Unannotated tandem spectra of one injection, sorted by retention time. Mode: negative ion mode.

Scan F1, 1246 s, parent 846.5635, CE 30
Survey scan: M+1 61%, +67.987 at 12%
mz,intensity
58.9980,6
59.0135,26
78.9590,35
161.9380,6
168.0424,8
222.0471,6
243.2081,6
303.2321,100
339.3266,14
492.3449,10
778.5680,46

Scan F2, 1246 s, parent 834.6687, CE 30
mz,intensity
78.9589,19
168.0430,17
169.0464,3
170.0476,2
224.0694,2
255.2332,17
281.2486,2
282.2519,2
283.2643,100
284.2666,2
311.2955,11
508.3364,2
773.6454,6
774.6175,25

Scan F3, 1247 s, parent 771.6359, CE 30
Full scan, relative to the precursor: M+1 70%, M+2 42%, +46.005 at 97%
mz,intensity
50.0195,6
68.9918,7
78.9589,100
91.0249,6
168.0436,94
403.0110,7
771.6390,78

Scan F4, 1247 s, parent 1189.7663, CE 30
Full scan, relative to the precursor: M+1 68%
mz,intensity
78.9589,25
96.9694,3
152.9958,100
171.0065,6
279.2327,33
281.2484,32
435.2517,6
697.4775,3

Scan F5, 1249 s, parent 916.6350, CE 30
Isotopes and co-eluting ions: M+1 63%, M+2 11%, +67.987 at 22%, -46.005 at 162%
mz,intensity
55.9800,6
61.9880,100
129.9755,59
168.0429,18
207.7710,8
277.9507,8
720.5705,9
812.9963,10

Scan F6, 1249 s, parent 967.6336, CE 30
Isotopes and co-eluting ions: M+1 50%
mz,intensity
58.9153,5
112.9855,100
121.9852,6
616.5051,7

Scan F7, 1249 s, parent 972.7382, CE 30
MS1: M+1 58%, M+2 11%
mz,intensity
75.9987,3
115.9209,4
124.0760,5
139.9857,4
142.0871,14
182.9888,5
186.0771,100
212.8895,4
468.1252,4
704.3488,4
729.8965,4
771.6352,8

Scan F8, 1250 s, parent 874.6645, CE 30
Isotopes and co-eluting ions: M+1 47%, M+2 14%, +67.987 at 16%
mz,intensity
61.9880,100
78.9589,11
88.0034,3
89.0236,3
168.0433,11
184.1656,3
797.6578,10

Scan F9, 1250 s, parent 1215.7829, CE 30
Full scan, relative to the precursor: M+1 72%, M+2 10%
mz,intensity
69.9538,9
78.9589,18
152.9955,100
279.2332,48
309.2182,9
555.1409,13
636.6480,14

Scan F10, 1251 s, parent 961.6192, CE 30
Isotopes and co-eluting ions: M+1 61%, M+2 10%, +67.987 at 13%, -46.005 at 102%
mz,intensity
63.0913,6
69.9827,5
86.1083,5
103.8817,6
115.0010,5
146.9613,54
174.9560,100
224.7843,6
309.9871,6
349.3573,6
578.9979,6
591.4854,6

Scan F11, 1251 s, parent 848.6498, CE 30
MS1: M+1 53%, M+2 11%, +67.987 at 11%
mz,intensity
61.9880,100
78.9590,12
168.0429,15
771.6375,12
798.6531,4
848.6423,3

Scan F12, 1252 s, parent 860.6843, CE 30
mz,intensity
78.9590,28
168.0433,29
169.0472,3
170.0486,5
224.0687,3
281.2488,54
283.2644,42
309.2800,100
310.2835,3
311.2953,26
337.3105,2
679.1115,3
799.6616,7
800.6297,39

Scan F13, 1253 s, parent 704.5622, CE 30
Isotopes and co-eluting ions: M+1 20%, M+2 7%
mz,intensity
51.9351,2
56.8919,2
61.9876,2
64.8902,3
65.9289,3
68.9955,13
112.9855,34
255.2335,100
418.8040,3
466.3326,4
522.1713,3
629.2872,3
704.5567,15

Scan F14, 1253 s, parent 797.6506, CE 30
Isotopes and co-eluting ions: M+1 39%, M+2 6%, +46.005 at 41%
mz,intensity
77.0559,22
78.9589,41
83.0341,20
168.0433,100
183.9956,25
255.8227,23
282.2507,34
797.6494,100

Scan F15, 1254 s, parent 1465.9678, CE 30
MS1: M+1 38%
mz,intensity
206.8151,77
795.5798,95
811.2384,83
821.3791,100
1065.5793,90
1151.6776,84
1204.0367,82

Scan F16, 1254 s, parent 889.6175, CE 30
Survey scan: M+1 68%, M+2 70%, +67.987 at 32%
mz,intensity
66.9341,7
78.9591,11
102.9567,100
105.9149,8
115.9551,8
316.1733,11
491.9705,10
644.4194,10
784.3847,10

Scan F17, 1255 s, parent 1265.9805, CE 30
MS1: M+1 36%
mz,intensity
133.9804,91
196.0591,84
318.1396,100
325.0262,86
427.2451,82

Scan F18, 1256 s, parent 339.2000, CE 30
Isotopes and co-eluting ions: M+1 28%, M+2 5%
mz,intensity
60.2043,1
68.7894,1
94.2758,2
105.5474,2
115.3442,2
129.5419,2
183.0125,6
274.0116,2
307.5235,2
339.1995,100

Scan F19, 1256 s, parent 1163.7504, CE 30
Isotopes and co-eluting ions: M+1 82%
mz,intensity
56.9885,5
78.9588,27
152.9960,100
246.0465,7
255.2334,15
279.2327,16
281.2478,11
411.3819,8
433.2337,9
587.6567,7
666.8162,7

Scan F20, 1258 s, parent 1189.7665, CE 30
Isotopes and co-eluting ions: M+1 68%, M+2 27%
mz,intensity
78.9589,32
96.9694,3
152.9958,100
171.0058,3
279.2331,33
281.2482,35
283.2645,9
417.2420,3
433.2370,5
435.2502,7
697.4789,2
1132.5443,2

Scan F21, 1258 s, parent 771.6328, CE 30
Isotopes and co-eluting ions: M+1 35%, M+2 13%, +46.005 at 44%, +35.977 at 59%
mz,intensity
56.9741,8
78.9590,100
111.9206,8
168.0433,71
309.2807,22
771.6340,79

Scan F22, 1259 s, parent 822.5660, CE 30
mz,intensity
78.9590,61
168.0429,64
247.8299,4
265.0764,4
279.2332,100
281.2459,4
287.1140,4
331.2639,7
533.7466,4
754.5739,17
771.6373,28
772.6430,67

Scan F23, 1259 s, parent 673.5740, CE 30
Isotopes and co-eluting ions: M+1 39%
mz,intensity
55.8513,5
56.8561,5
61.7864,5
61.9881,100
63.7348,6
73.7514,6
82.4641,6
167.2510,6
223.4107,7
305.0484,7
436.4502,8

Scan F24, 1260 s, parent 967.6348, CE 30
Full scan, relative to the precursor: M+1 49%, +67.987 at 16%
mz,intensity
61.9447,6
78.9588,8
112.9857,100
205.0798,8

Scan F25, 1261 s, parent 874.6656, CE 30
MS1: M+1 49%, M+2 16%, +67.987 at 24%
mz,intensity
61.9880,100
74.9461,3
78.9588,9
224.8688,5
265.8180,4
309.2802,5
788.6320,5
797.6521,6

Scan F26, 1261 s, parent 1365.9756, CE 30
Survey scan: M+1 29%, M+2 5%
mz,intensity
58.0681,67
284.0172,85
341.2543,90
496.1519,93
654.0054,100
949.6443,96

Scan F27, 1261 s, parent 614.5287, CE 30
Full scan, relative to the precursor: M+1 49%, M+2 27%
mz,intensity
51.7573,71
55.6649,62
62.4734,80
83.3671,84
91.8089,69
115.5656,74
261.5124,96
350.4993,100
481.9305,88
495.4733,78

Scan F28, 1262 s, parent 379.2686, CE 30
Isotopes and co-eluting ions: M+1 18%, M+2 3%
mz,intensity
53.2819,11
56.5275,11
63.7890,11
73.3900,13
91.8083,13
125.3110,13
144.5219,14
175.9779,17
236.6499,15
251.5609,13
311.1685,100
333.2610,27

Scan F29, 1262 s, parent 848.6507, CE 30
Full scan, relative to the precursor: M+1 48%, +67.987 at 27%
mz,intensity
61.9880,100
78.9591,23
127.0303,3
168.0431,16
200.0118,3
255.2336,5
259.2428,3
303.2335,44
325.3125,6
365.3426,31
534.2614,3
649.4311,4
771.6362,14
798.6524,10

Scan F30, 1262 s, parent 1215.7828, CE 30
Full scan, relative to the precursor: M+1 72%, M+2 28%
mz,intensity
78.9588,27
81.8918,6
134.9445,6
152.9957,100
279.2316,43
281.2478,10
401.7102,6
625.5054,6
675.6247,6
898.1718,8

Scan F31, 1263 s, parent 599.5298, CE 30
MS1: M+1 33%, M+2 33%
mz,intensity
60.4119,17
61.9880,100
68.3727,18
70.3837,17
93.1917,20
94.1622,20
172.2068,29
181.4213,20
288.4152,22
365.5214,23
567.6094,24

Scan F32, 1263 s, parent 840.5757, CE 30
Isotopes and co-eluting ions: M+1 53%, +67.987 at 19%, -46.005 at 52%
mz,intensity
140.0114,4
206.0710,4
246.8783,3
250.0046,3
283.2646,38
305.3726,4
309.2799,100
310.2834,3
320.9444,4
772.5768,19

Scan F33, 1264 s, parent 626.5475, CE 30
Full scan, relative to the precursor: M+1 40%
mz,intensity
61.9880,100

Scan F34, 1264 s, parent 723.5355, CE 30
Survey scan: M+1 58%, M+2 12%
mz,intensity
100.9335,4
115.9207,100
158.9754,44

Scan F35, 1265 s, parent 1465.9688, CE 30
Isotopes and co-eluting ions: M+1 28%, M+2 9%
mz,intensity
95.9009,60
153.1784,78
264.9359,76
322.8689,83
690.5193,100
938.4292,83
1063.4346,85

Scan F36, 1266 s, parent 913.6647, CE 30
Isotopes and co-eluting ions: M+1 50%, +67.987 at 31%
mz,intensity
56.0130,10
63.0849,11
77.0334,14
77.9579,12
91.1211,11
112.9857,100
117.9730,11
234.0244,12
664.5196,14
764.5836,15
827.4467,18

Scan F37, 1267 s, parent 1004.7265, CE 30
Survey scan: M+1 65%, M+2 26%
mz,intensity
59.0135,44
71.0138,41
89.0244,100
101.0242,37
119.0350,30
173.9564,32
196.0522,33
585.9149,30
972.7231,43

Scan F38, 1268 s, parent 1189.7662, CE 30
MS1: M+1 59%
mz,intensity
52.9706,3
78.9591,29
152.9957,100
168.8321,3
279.2325,32
281.2487,12
283.2639,23
423.0572,3
433.2338,5
541.7839,3
554.7670,3
699.4902,4
759.6385,3
976.9837,4

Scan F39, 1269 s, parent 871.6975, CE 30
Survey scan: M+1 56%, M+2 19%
mz,intensity
61.9881,72
78.9590,75
134.0094,5
168.0428,99
811.6717,100
846.9659,7

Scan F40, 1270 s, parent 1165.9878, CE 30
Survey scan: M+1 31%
mz,intensity
156.0754,70
305.1815,83
448.3735,91
543.3459,80
563.6752,99
881.6217,100

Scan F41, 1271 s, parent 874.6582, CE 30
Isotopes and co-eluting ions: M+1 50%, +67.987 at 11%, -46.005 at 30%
mz,intensity
61.9880,100
168.0430,16
177.0982,13
274.8541,14
281.2479,24
283.2630,15
297.2802,14
309.2806,57
323.2951,67
325.3125,19
359.2953,53
596.1103,15
622.6135,14
784.4540,14

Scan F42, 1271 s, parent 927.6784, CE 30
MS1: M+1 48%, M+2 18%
mz,intensity
65.9976,10
100.9327,10
112.9856,100
116.0077,15
241.0846,15
362.2577,13
403.9482,14

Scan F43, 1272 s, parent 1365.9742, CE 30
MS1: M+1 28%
mz,intensity
199.8383,92
257.0301,88
273.0942,82
1348.9828,100

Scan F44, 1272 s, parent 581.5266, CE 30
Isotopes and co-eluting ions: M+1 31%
mz,intensity
50.0200,71
60.9814,89
77.0533,100
110.9825,95
236.1256,94
248.0668,99

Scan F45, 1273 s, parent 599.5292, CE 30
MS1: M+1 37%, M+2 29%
mz,intensity
61.9879,91
77.8761,73
99.8965,77
142.1186,73
296.1282,91
520.3907,91
587.9271,100

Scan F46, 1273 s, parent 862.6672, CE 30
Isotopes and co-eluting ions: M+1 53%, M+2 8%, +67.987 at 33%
mz,intensity
61.9880,100
78.9589,15
168.0436,15
297.1521,4
317.2431,4
420.0614,4
704.0656,4

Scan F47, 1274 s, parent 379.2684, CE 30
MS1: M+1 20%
mz,intensity
74.9621,9
120.8586,10
311.1672,100
333.2615,16

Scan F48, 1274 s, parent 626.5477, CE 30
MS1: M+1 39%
mz,intensity
61.9880,100

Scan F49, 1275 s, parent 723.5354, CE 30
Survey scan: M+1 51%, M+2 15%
mz,intensity
100.9335,4
115.9207,100
158.9753,45

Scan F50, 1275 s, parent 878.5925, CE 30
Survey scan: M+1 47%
mz,intensity
61.9880,16
78.9589,79
108.1081,8
168.0429,100
183.0219,8
333.9965,10
461.4394,9
723.7140,11
754.6361,10
817.6756,10
818.6875,63

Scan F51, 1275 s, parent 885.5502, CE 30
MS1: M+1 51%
mz,intensity
53.9974,74
114.8653,77
139.9979,85
548.9503,86
583.0544,100

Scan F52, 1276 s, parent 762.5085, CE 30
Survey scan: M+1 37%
mz,intensity
50.0485,65
244.9199,100
315.7643,90
629.8643,95

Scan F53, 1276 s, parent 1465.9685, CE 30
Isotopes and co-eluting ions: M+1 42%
mz,intensity
56.1289,24
57.6959,30
58.8567,31
70.8783,30
73.2910,31
91.8062,100
91.8111,48
225.1974,36
365.7745,39
370.4696,42

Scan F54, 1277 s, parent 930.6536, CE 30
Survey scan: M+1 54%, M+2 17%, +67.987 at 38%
mz,intensity
61.9880,100
76.9258,4
78.9590,5
125.9464,3
129.9757,40
168.0425,5
786.6522,9

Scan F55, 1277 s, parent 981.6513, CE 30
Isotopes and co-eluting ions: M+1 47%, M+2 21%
mz,intensity
112.9857,100
144.1304,4
152.8571,4
256.8701,5
303.1077,4
404.8147,4
785.6451,5
802.1629,4

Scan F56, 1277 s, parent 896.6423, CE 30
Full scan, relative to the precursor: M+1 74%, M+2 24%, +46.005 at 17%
mz,intensity
94.9255,10
112.9854,100
152.9955,17
213.7830,8
302.8925,8
305.2492,11
320.6706,11
367.3582,20
438.2471,9
528.0367,12

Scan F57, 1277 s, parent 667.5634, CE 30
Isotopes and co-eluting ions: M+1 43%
mz,intensity
61.9880,100
91.8048,4
91.8106,3

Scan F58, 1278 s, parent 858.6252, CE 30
mz,intensity
78.9590,100
152.9956,28
168.0429,73
169.0470,7
281.2486,22
353.3425,66
367.8916,5
489.3343,7
570.4438,5
771.5943,8
797.6544,18
798.6570,85
799.6495,5

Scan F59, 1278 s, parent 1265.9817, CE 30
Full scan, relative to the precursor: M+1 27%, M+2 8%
mz,intensity
91.9859,61
521.5958,75
715.0619,84
760.1936,86
912.2739,92
968.8891,83
1080.1031,100

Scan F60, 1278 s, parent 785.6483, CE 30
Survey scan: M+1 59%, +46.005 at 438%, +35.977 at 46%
mz,intensity
78.9588,56
107.1354,10
168.0431,100
247.0478,10
290.9019,11
371.3909,10
424.9489,12
537.6017,11
546.0709,11
780.3342,12
785.6578,85

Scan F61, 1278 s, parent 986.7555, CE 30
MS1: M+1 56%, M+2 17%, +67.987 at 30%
mz,intensity
58.0378,4
134.8770,4
136.8788,5
142.0869,9
158.8103,4
186.0772,100
228.2574,5
336.3994,4
485.5823,5
501.5755,5
728.2162,4
785.6553,8
875.0104,5
913.4905,5

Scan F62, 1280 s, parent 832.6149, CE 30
mz,intensity
78.9590,79
168.0430,87
169.0471,5
214.9680,3
281.2491,44
283.2642,13
327.2327,4
331.2636,21
332.7787,3
345.2191,3
648.2824,3
771.6373,31
772.6437,100
773.6519,4

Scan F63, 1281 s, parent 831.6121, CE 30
mz,intensity
78.9590,72
168.0430,79
281.2488,2
327.2328,6
328.2381,3
520.3740,2
771.6385,100

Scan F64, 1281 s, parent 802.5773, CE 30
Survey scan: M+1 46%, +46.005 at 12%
mz,intensity
162.1038,31
165.0536,29
305.1486,31
319.2128,36
327.2326,100

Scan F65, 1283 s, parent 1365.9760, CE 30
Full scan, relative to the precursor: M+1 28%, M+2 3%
mz,intensity
57.9641,63
95.9688,79
109.0323,86
118.0042,77
271.7242,100
410.1838,82
559.7782,80
835.0118,94
1242.2043,90

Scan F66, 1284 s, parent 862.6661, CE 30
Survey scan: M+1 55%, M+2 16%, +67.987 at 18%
mz,intensity
61.9880,100
78.9590,9
168.0430,8
785.6546,12

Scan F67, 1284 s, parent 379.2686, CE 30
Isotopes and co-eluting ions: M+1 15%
mz,intensity
58.9726,7
140.1650,10
166.8315,8
174.9566,19
215.1017,9
231.8377,10
294.3045,9
311.1674,100
333.2633,12

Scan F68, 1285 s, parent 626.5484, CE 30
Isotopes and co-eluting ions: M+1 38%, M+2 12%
mz,intensity
61.9880,100

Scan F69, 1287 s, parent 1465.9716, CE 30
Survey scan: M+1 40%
mz,intensity
91.8918,53
279.2325,100
466.2004,54
1017.4477,66

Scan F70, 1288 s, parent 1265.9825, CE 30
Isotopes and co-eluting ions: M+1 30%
mz,intensity
224.1813,80
299.9488,83
422.4376,85
566.7300,85
1114.8579,100

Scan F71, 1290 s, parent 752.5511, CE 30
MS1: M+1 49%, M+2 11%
mz,intensity
100.9333,4
115.9207,100
158.9754,41
369.9059,2

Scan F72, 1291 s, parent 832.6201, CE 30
mz,intensity
78.9590,100
98.8966,4
168.0429,91
169.0466,5
186.0769,26
281.2492,40
283.2648,15
293.2778,5
303.2330,54
546.3909,7
695.8378,5
771.6348,26
772.6457,96
832.6321,8

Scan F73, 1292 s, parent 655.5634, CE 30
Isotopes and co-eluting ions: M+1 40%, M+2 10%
mz,intensity
61.9880,100

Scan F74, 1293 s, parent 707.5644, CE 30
mz,intensity
61.9880,100
68.9955,5
112.9856,14

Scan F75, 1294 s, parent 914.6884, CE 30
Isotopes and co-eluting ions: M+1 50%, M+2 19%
mz,intensity
73.8990,8
112.9856,14
113.0600,8
246.0164,9
266.7283,8
271.1783,8
281.2483,100
304.1297,9
365.3428,49
854.6562,13
892.0439,10

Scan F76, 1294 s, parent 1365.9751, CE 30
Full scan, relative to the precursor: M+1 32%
mz,intensity
168.0322,64
337.7583,71
583.7943,77
1099.4468,76
1242.6469,100

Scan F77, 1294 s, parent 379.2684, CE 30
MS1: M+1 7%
mz,intensity
83.0060,10
98.0882,9
276.1315,12
311.1694,100
333.2624,39

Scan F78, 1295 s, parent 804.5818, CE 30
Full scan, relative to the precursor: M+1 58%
mz,intensity
115.9207,100
131.9615,5
158.9756,39
255.2332,7
281.2496,22
329.2482,5
702.9373,5

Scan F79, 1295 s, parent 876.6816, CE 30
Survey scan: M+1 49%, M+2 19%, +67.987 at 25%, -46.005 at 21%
mz,intensity
61.9880,100
78.9590,10
126.1669,6
209.0481,6
246.8129,6
331.2643,13
763.6646,9

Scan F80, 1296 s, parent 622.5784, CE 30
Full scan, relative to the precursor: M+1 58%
mz,intensity
51.9547,63
84.0751,72
148.1184,80
162.0009,81
173.0029,82
298.6826,89
465.7846,100

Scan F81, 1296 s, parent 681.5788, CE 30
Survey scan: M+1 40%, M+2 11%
mz,intensity
61.9880,100

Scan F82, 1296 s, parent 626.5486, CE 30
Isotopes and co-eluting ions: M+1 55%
mz,intensity
61.9880,100
132.0370,2
180.0010,2
431.2613,2
460.0578,2
472.0993,2
543.9662,2

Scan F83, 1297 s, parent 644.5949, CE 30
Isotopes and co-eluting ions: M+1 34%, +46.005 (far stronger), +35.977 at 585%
mz,intensity
297.2086,53
341.9728,53
390.3729,100
399.3130,62
523.6996,59
585.0173,53

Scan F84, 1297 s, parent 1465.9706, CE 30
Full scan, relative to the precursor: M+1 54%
mz,intensity
55.9214,56
1016.1301,100
1047.9519,97
1149.1642,99

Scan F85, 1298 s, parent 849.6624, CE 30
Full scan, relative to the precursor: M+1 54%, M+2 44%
mz,intensity
57.8900,5
61.9880,13
78.9590,100
168.0430,71
177.2289,7
207.2159,6
360.8220,6
789.6709,9
799.6693,83

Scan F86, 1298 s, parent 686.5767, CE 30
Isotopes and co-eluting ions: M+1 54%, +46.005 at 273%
mz,intensity
56.0341,8
70.8777,10
280.9333,10
310.3112,100

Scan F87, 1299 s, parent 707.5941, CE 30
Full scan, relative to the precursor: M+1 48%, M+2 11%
mz,intensity
61.9880,100
68.9955,5
112.9855,14

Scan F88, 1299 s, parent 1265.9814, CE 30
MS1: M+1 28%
mz,intensity
50.9230,56
149.9207,65
340.8362,72
397.6768,86
457.4773,73
471.2081,68
605.0006,60
633.1681,77
927.4565,100

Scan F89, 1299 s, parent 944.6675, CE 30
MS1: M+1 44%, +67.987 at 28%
mz,intensity
61.9881,100
80.0620,5
128.9598,6
129.9756,48
325.1835,21
383.9494,6
593.9056,6
617.7738,5
665.4114,6

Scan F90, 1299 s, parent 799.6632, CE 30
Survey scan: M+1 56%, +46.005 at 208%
mz,intensity
78.9590,100
168.0435,100
269.3278,15
284.2679,18
520.4129,15
551.2610,15

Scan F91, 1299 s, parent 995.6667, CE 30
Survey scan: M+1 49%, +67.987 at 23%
mz,intensity
57.0123,4
66.0777,4
112.9856,100
207.8844,4
239.9174,6
286.9987,5
799.6674,7
873.4637,6

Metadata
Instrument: Thermo Q Exactive Orbitrap
Sample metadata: method: negative mode; run type: pooled QC; sample source: Heart; chromatography: Reversed phase; Imtakt Cadenza CD-C18 (150 x 2.1mm, 3um); treatment: Control Diet; material: Heart
Dataset: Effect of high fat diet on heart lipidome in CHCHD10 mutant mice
